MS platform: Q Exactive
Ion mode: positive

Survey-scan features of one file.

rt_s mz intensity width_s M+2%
89 864.646 4.6e5 15 -
89 84.396 4.4e5 6 -
89 824.613 4.3e5 14 -
89 663.453 4.1e5 11 -
89 716.522 4.0e5 23 -
89 742.537 4.0e5 26 -
89 441.787 3.9e5 17 -
89 748.524 3.7e5 11 -
89 824.650 3.7e5 23 -
89 743.577 3.6e5 9 -
89 526.361 3.6e5 9 -
89 87.063 3.3e5 15 -
89 680.478 3.3e5 17 -
89 805.556 3.2e5 24 -
89 786.524 3.1e5 20 -
89 681.482 2.9e5 14 -
89 92.508 2.8e5 6 -
89 92.732 2.5e5 20 -
89 87.287 2.5e5 23 -
89 90.289 2.3e5 6 -
89 88.288 2.3e5 18 -
89 702.541 2.1e5 6 -
89 886.629 2.1e5 12 -
89 520.509 2.1e5 23 -
89 927.425 2.0e5 11 -
89 85.394 2.0e5 6 -
89 878.569 2.0e5 15 -
89 92.956 1.8e5 23 -
89 692.522 1.8e5 26 -
89 682.561 1.6e5 21 -
89 554.175 1.5e5 12 -
89 801.652 1.3e5 42 -
89 83.066 1.2e5 6 -
89 93.068 1.1e5 21 -
89 827.598 1.1e5 12 -
89 400.243 1.0e5 17 -
89 83.616 9.8e4 42 -
89 852.554 9.8e4 23 -
89 721.506 9.2e4 11 -
89 85.170 8.2e4 14 -
91 87.175 5.1e5 26 -
91 742.574 4.4e5 21 -
91 822.599 3.9e5 20 -
91 780.588 3.8e5 44 -
91 778.573 3.6e5 41 -
91 538.520 3.0e5 15 -
91 820.583 2.7e5 9 -
91 84.731 2.6e5 11 -
91 728.521 2.5e5 23 -
91 88.512 2.4e5 29 -
91 85.398 2.3e5 20 -
91 89.618 2.3e5 20 -
91 84.283 2.2e5 9 -
91 674.285 2.0e5 9 -
91 190.050 1.9e5 17 -
91 295.195 1.8e5 18 -
91 539.523 1.8e5 11 -
91 722.510 1.8e5 21 -
91 829.556 1.7e5 6 -
91 846.597 1.6e5 15 -
91 798.562 1.5e5 15 -
91 818.568 1.5e5 21 -
91 86.950 1.5e5 9 -
91 888.644 1.4e5 27 -
91 85.842 1.3e5 32 -
91 868.676 1.2e5 47 -
91 88.624 1.2e5 30 -
91 826.593 1.2e5 24 -
91 628.194 1.2e5 12 -
91 90.401 1.2e5 36 -
91 81.617 1.1e5 32 -
91 87.846 1.1e5 36 -
91 85.505 9.2e4 18 -
91 95.175 9.1e4 14 -
91 196.648 8.8e4 14 -
92 690.541 4.7e5 23 -
92 87.397 4.2e5 8 -
92 81.392 2.9e5 11 -
92 842.661 2.6e5 53 -
92 184.069 2.5e5 39 -
92 84.618 2.4e5 11 -
92 776.608 2.3e5 9 -
92 87.509 2.3e5 11 -
92 842.587 1.9e5 18 -
92 89.840 1.9e5 11 -
92 369.351 1.7e5 24 -
92 82.951 1.7e5 21 -
92 190.144 1.3e5 29 -
92 800.578 1.3e5 23 -
92 92.284 1.3e5 20 -
92 85.846 1.2e5 38 -
92 84.060 1.2e5 21 -
92 79.952 1.2e5 26 -
92 89.616 1.1e5 14 -
92 463.130 1.1e5 17 -
92 810.528 1.0e5 27 -
92 87.621 1.0e5 38 -
92 891.663 9.9e4 14 -
92 167.034 9.1e4 15 -
92 82.727 8.9e4 35 -
94 863.629 4.8e5 38 -
94 399.250 4.6e5 36 -
94 720.550 4.3e5 23 -
94 125.000 3.1e5 38 -
94 82.955 3.0e5 21 -
94 778.536 2.5e5 14 -
94 678.470 2.5e5 29 -
94 79.840 2.4e5 32 -
94 777.583 2.3e5 23 -
94 90.290 2.3e5 27 -
94 679.509 2.2e5 21 -
94 764.558 2.2e5 9 -
94 78.503 2.0e5 20 -
94 466.175 1.7e5 36 -
94 740.557 1.7e5 23 -
94 866.659 1.6e5 38 -
94 81.618 1.5e5 30 -
94 738.541 1.3e5 41 -
94 92.844 1.3e5 23 -
94 90.091 1.1e5 6 -
94 85.509 1.1e5 27 -
94 86.066 9.3e4 12 -
94 85.174 8.3e4 14 -
94 83.062 7.7e4 21 -
95 300.198 3.9e5 17 -
95 791.623 3.7e5 47 -
95 732.485 1.9e5 23 -
95 89.729 1.1e5 23 -
95 417.336 9.9e4 9 -
95 86.070 8.1e4 39 -
95 71.085 8.0e4 15 -
97 771.569 4.0e5 39 -
97 755.574 2.0e5 54 -
97 714.542 1.4e5 32 -
97 78.279 1.2e5 26 -
97 717.590 1.0e5 45 -
97 78.614 9.3e4 18 -
97 471.306 9.1e4 21 -
98 78.174 5.0e5 12 -
98 776.581 4.3e5 24 -
98 385.775 2.4e5 23 -
98 729.590 1.9e5 30 -
98 81.170 1.7e5 12 -
98 433.331 1.6e5 59 -
98 690.506 1.4e5 48 -
98 679.473 1.1e5 29 -
98 415.211 1.1e5 20 -
98 432.238 1.0e5 57 -
98 774.562 9.7e4 11 -
98 664.527 9.7e4 35 -
100 650.439 3.5e5 24 -
100 163.075 2.4e5 24 -
100 84.731 2.3e5 14 -
100 362.758 2.3e5 30 -
100 78.285 2.2e5 32 -
100 817.647 1.8e5 50 -
100 257.519 1.7e5 27 -
100 101.060 1.7e5 15 -
100 702.507 1.4e5 27 -
100 892.676 1.3e5 21 -
100 450.341 1.1e5 24 -
100 816.578 1.0e5 8 -
100 393.186 8.1e4 11 -
100 123.092 8.1e4 18 -
101 550.351 1.8e5 23 -
101 275.112 1.8e5 18 -
101 358.367 1.5e5 41 -
101 728.556 1.4e5 51 -
101 761.515 1.4e5 14 -
101 709.548 1.3e5 20 -
101 813.547 1.0e5 26 -
103 485.358 3.6e5 39 -
103 676.453 2.4e5 27 -
103 689.557 2.3e5 38 -
103 828.552 2.3e5 23 -
103 265.196 1.9e5 15 -
103 294.860 1.8e5 20 -
103 818.639 1.4e5 39 -
103 508.376 1.2e5 21 -
103 546.356 1.1e5 29 -
103 293.195 1.0e5 11 -
103 737.584 9.3e4 15 -
103 367.093 9.1e4 15 -
103 415.320 8.3e4 17 -
103 648.423 7.8e4 17 -
104 678.505 4.7e5 30 -
104 78.174 4.6e5 27 -
104 530.288 3.3e5 21 -
104 89.953 2.7e5 8 -
104 608.391 1.6e5 30 -
104 192.138 1.2e5 32 -
104 208.154 6.7e4 14 -
106 296.131 2.9e5 47 -
106 242.175 2.0e5 23 -
106 572.334 1.5e5 26 -
106 544.340 1.5e5 36 -
106 749.582 1.2e5 38 -
106 400.254 9.0e4 29 -
106 522.319 7.9e4 11 -
106 729.560 7.2e4 12 -
107 706.585 2.4e5 42 -
107 172.153 1.2e5 155 -
107 783.605 1.2e5 23 -
107 90.091 8.5e4 8 -
107 119.090 7.0e4 14 -
109 82.955 2.0e5 9 -
109 812.673 1.4e5 20 -
109 482.324 1.1e5 30 -
109 91.054 1.0e5 39 -
109 123.080 9.2e4 29 -
109 466.329 7.4e4 15 -
110 523.359 1.8e5 33 -
110 87.287 1.3e5 21 -
112 238.092 2.9e5 11 -
112 972.732 1.3e5 38 -
112 776.553 1.3e5 33 -
112 803.669 9.1e4 12 -
112 170.117 8.4e4 14 -
112 865.578 7.2e4 18 -
113 497.343 2.9e5 30 -
113 731.605 2.4e5 51 -
113 90.177 1.9e5 9 -
113 217.107 1.6e5 44 -
115 814.686 3.9e5 57 -
115 800.649 1.8e5 44 -
115 648.628 1.5e5 29 -
115 870.692 1.2e5 59 -
115 510.356 9.4e4 12 -
115 313.175 9.0e4 88 -
115 866.588 7.2e4 14 -
116 810.678 1.4e5 36 -
116 785.650 1.2e5 53 -
118 280.136 2.6e5 45 -
118 89.953 1.3e5 18 -
118 460.203 1.2e5 45 -
118 239.128 1.1e5 33 -
118 75.055 7.7e4 24 -
118 224.128 7.6e4 8 -
118 864.575 7.2e4 11 -
120 802.666 1.1e5 59 -
120 816.702 8.0e4 44 -
120 973.736 7.8e4 26 -
121 82.955 1.7e5 21 -
121 843.663 1.7e5 44 -
121 229.199 1.3e5 45 -
121 826.666 9.2e4 14 -
121 85.394 8.8e4 21 -
121 252.188 7.3e4 8 -
123 365.095 2.1e5 26 -
123 477.084 1.2e5 42 -
123 79.840 1.2e5 8 -
123 173.201 1.1e5 167 -
123 371.315 1.0e5 26 -
123 367.093 1.0e5 24 -
123 387.193 8.9e4 14 -
123 828.683 8.2e4 9 -
123 482.360 8.1e4 26 -
123 208.169 7.7e4 21 -
123 277.200 7.0e4 15 -
123 457.121 6.5e4 11 -
124 749.620 2.0e5 53 -
124 787.663 1.3e5 39 -
124 214.180 1.1e5 38 -
124 815.562 6.7e4 18 -
126 393.158 2.9e5 26 -
126 227.183 2.7e5 27 -
126 398.341 1.3e5 42 -
126 702.538 1.2e5 41 -
126 207.159 1.0e5 32 -
126 871.696 6.5e4 23 -
127 90.066 2.5e5 6 -
127 302.243 1.4e5 21 -
127 309.126 1.0e5 29 -
127 721.555 9.2e4 12 -
127 288.289 8.3e4 35 -
127 211.169 7.7e4 15 -
127 295.211 7.0e4 11 -
129 251.185 3.6e5 53 -
129 352.132 2.4e5 23 -
129 300.289 2.0e5 35 -
129 237.169 1.4e5 53 -
129 225.196 1.3e5 23 -
129 163.133 1.2e5 51 -
129 344.227 1.1e5 26 -
129 415.211 9.3e4 39 -
129 312.114 8.0e4 32 -
129 82.951 7.5e4 15 -
129 200.165 6.8e4 14 -
129 520.335 6.6e4 6 -
129 520.509 6.6e4 8 -
130 198.185 1.2e5 33 -
130 123.092 1.0e5 21 -
130 216.196 9.3e4 30 -
130 164.143 8.8e4 137 -
130 147.055 7.7e4 68 -
130 167.107 7.6e4 32 -
130 239.211 6.3e4 14 -
132 212.164 2.1e5 30 -
132 484.147 1.8e5 45 -
132 230.175 1.5e5 21 -
132 357.087 1.3e5 45 -
132 221.671 1.0e5 26 -
132 247.088 9.4e4 20 -
132 461.358 9.3e4 36 -
132 432.280 7.9e4 26 -
132 583.226 6.9e4 29 -
132 473.264 6.6e4 14 -
133 473.116 2.1e5 23 -
133 243.206 1.5e5 38 -
133 517.168 1.1e5 24 -
133 343.295 8.2e4 20 -
133 388.253 8.2e4 35 -
133 183.102 6.0e4 33 -
135 499.145 1.3e5 33 -
135 148.061 8.7e4 27 -
136 442.128 1.1e5 54 -
138 221.170 3.0e5 32 -
138 251.175 2.3e5 20 -
138 302.196 2.3e5 21 -
138 193.143 1.7e5 33 -
138 256.175 1.7e5 38 -
138 180.102 1.6e5 38 -
138 539.200 1.4e5 21 -
138 221.065 1.2e5 53 -
138 522.209 8.7e4 18 -
139 276.071 1.3e5 33 -
141 239.149 4.4e5 39 -
141 523.205 3.1e5 23 -
141 218.066 2.3e5 33 -
141 192.159 1.8e5 26 -
141 456.151 1.2e5 23 -
141 400.243 1.0e5 123 -
141 248.170 9.6e4 74 -
141 461.050 9.3e4 15 -
141 183.076 8.7e4 35 -
141 505.097 7.7e4 32 -
141 283.175 6.9e4 20 -
141 150.027 4.5e4 14 -
142 457.147 3.8e5 21 -
142 465.152 2.6e5 18 -
142 446.079 9.2e4 26 -
142 467.058 7.8e4 17 -
142 501.145 7.5e4 26 -
142 183.149 7.1e4 32 -
142 216.159 4.7e4 11 -
144 428.084 1.9e5 35 -
144 310.248 1.6e5 32 -
144 185.056 1.6e5 36 -
144 305.250 1.4e5 38 -
144 197.045 1.3e5 24 -
144 196.097 1.3e5 33 -
144 481.147 1.2e5 12 -
144 451.062 1.0e5 32 -
144 526.158 8.0e4 14 -
144 156.138 6.9e4 51 -
144 219.113 6.2e4 18 -
145 244.081 2.5e5 35 -
145 445.055 1.0e5 18 -
145 441.332 8.3e4 38 -
147 198.149 1.1e5 41 -
147 125.090 5.7e4 21 -
148 445.075 4.2e5 36 -
148 254.087 3.4e5 39 -
148 255.061 1.5e5 32 -
148 444.079 1.5e5 27 -
148 128.071 5.7e4 12 -
148 240.143 4.8e4 11 -
150 141.066 1.8e5 39 -
150 543.184 1.6e5 33 -
150 504.162 1.5e5 41 -
150 215.055 1.3e5 32 -
150 510.162 1.3e5 27 -
150 155.045 1.1e5 20 -
150 573.108 5.3e4 14 -
150 174.113 4.7e4 15 -
150 462.103 4.5e4 9 -
151 496.127 1.6e5 47 -
151 212.149 1.6e5 24 -
151 602.240 1.4e5 36 -
151 565.165 1.2e5 87 -
151 574.104 1.1e5 36 -
151 457.076 1.0e5 53 -
151 495.131 9.8e4 45 -
151 139.123 9.0e4 39 -
151 198.087 7.7e4 27 -
151 588.194 7.4e4 20 -
151 133.086 6.1e4 30 -
151 274.092 6.0e4 15 -
151 470.096 5.8e4 12 -
151 164.067 4.9e4 15 -
153 169.134 2.6e5 35 -
153 114.091 2.3e5 36 -
153 610.175 7.8e4 50 -
153 143.034 7.6e4 48 -
153 175.071 6.6e4 12 -
153 184.133 6.2e4 21 -
154 181.026 1.5e5 27 -
154 545.069 1.4e5 45 -
154 230.066 7.9e4 38 -
154 606.131 5.2e4 21 -
